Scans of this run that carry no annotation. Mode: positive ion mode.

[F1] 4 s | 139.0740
mz,intensity
57.0213,370
57.9352,333
58.0292,139
65.9407,21
96.0810,21
97.0641,32
97.0763,36
98.0476,999
98.0967,34
98.9618,28
111.0916,33
115.9641,206
116.9720,589
121.0287,27
134.9219,27
139.0746,109

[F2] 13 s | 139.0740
mz,intensity
57.0213,310
57.9351,214
58.0292,55
65.9405,22
70.0653,37
90.9480,28
93.0701,31
97.0642,42
98.0476,999
111.0795,24
115.9645,117
116.9721,384
121.0285,40
122.0717,24
139.0748,144

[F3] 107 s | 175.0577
mz,intensity
58.0743,67
88.0217,248
130.0323,105
130.8315,64
137.0616,64
175.0579,999

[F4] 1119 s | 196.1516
mz,intensity
61.0107,220
62.9899,82
73.0469,193
75.0264,46
79.0211,106
81.0004,26
81.0700,190
89.0421,42
91.0575,999
93.0368,50
95.0162,30
105.0732,112
107.0524,133
114.0737,36
117.0730,25
145.1048,35
155.1258,43
173.1358,860
196.1520,161

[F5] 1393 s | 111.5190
mz,intensity
57.9351,39
59.9306,25
70.9913,25
78.9990,122
79.9967,178
88.0044,671
89.0020,999
97.0097,130
98.0073,229

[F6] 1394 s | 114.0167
mz,intensity
62.0241,69
71.0292,283
72.9371,23
72.9904,37
80.0346,25
81.9959,403
91.0010,999
100.0060,138

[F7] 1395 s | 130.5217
mz,intensity
51.9403,32
66.9967,40
67.9351,249
68.9429,22
72.9373,39
76.0015,141
77.9988,411
85.0069,839
85.9456,54
87.0041,999
90.9477,21
94.0121,68
97.0155,39
107.9507,22
113.9637,316
126.9720,349
128.9515,58
128.9640,41

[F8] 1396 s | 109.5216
mz,intensity
65.9925,80
68.9935,39
71.9404,31
72.9371,35
74.9977,118
77.9988,442
85.0070,22
87.0041,999
90.9478,25
96.0093,24

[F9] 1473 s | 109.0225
mz,intensity
67.9959,37
70.9420,24
74.9977,68
77.0012,388
86.0065,999
88.9523,51
95.0118,49
106.9631,24

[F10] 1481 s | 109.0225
mz,intensity
67.9958,29
70.9418,28
74.9976,23
77.0012,350
86.0065,999
88.9524,45
95.0117,43
106.9629,24

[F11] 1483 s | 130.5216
mz,intensity
68.9935,44
71.9294,75
72.9372,60
77.9989,494
85.0070,31
87.0042,999
89.9400,81
90.9478,38
96.0094,47
107.9505,71
108.9583,21
113.9638,374
125.9612,28

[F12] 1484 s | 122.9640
mz,intensity
56.9652,712
61.0077,45
69.9546,33
70.0127,329
79.0180,999
82.0139,160
88.0234,220
100.0245,266
118.0350,61

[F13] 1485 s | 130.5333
mz,intensity
68.9934,53
71.9295,80
72.9372,42
77.9989,603
85.0069,31
87.0042,999
89.9399,47
90.9478,53
107.9505,76
108.9583,20
113.9638,302
125.9611,88

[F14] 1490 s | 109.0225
mz,intensity
67.9958,27
70.9418,25
77.0012,367
86.0065,999
88.9524,29
95.0116,45
106.9630,22

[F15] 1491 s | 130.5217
mz,intensity
68.9935,30
71.9295,185
72.9372,101
77.9989,455
85.0068,33
87.0042,999
89.9400,210
90.9477,39
96.0094,34
107.9506,157
113.9638,364
125.9612,58

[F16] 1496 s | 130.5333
mz,intensity
68.9934,42
71.9294,194
72.9372,106
77.9989,516
85.0069,24
87.0042,999
89.9400,220
90.9478,33
96.0094,35
107.9505,157
113.9638,332
125.9610,63

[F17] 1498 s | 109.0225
mz,intensity
67.9959,29
70.9419,25
77.0012,394
86.0064,999
88.9524,39
95.0117,29
106.9631,25

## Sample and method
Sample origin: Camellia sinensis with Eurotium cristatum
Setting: 27 C fermentation temperature
Medium: 29% initial moisture
Time: day 3
Dataset: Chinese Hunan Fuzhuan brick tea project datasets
